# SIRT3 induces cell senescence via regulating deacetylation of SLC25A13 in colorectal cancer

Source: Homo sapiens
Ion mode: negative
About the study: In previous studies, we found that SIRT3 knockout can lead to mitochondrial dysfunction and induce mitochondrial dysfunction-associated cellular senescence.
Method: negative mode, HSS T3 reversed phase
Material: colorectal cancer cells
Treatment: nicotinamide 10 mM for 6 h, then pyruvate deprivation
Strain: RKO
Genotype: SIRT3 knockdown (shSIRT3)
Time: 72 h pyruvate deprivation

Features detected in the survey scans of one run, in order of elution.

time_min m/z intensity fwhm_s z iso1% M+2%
12.62 541.3321 1.7e5 29 - - -
12.63 183.9326 1.5e6 8 - - -
12.63 196.0235 3.0e5 10 - - -
12.65 167.0696 1.9e5 8 - - -
12.68 134.0453 1.7e6 6 - - -
12.68 407.1877 3.1e5 10 - - -
12.68 78.9170 2.4e5 87 - - -
12.68 855.6567 1.8e5 6 - - -
12.68 483.2191 1.7e5 4 - - -
12.70 750.5229 2.2e5 33 1 54 -
12.72 131.0346 1.1e6 27 - - -
12.72 205.9647 5.5e5 12 - - -
12.72 91.0282 2.6e5 10 - - -
12.73 319.2264 1.9e6 4 1 23 -
12.73 316.2114 2.8e5 4 - - -
12.73 181.0701 2.0e5 37 - - -
12.75 321.2420 2.5e5 5 - - -
12.75 563.3415 1.8e5 4 - - -
12.77 178.0492 2.6e5 47 - - -
12.78 134.0453 1.8e6 7 1 7 -
12.78 257.2109 5.9e5 5 - - -
12.78 453.2952 3.2e5 4 - - -
12.80 381.1937 5.6e5 5 - - -
12.80 427.1988 5.0e5 3 - - -
12.80 342.2630 4.5e5 5 - - -
12.82 390.2270 5.7e5 4 - - -
12.82 374.2321 5.2e5 4 - - -
12.82 115.9155 2.0e5 6 - - -
12.82 112.0021 1.8e5 71 - - -
12.85 134.0453 1.7e6 8 - - -
12.85 131.0346 1.4e6 8 - - -
12.86 271.2267 1.3e6 5 - - -
12.86 194.9721 6.3e5 20 - - -
12.86 196.9703 3.1e5 10 - - -
12.86 275.0101 2.5e5 19 - - -
12.86 762.5259 1.9e5 11 1 40 -
12.86 141.0186 1.9e5 6 - - -
12.90 255.1953 4.8e5 5 - - -
12.91 368.2790 3.1e5 5 - - -
12.91 283.2266 2.3e5 6 - - -
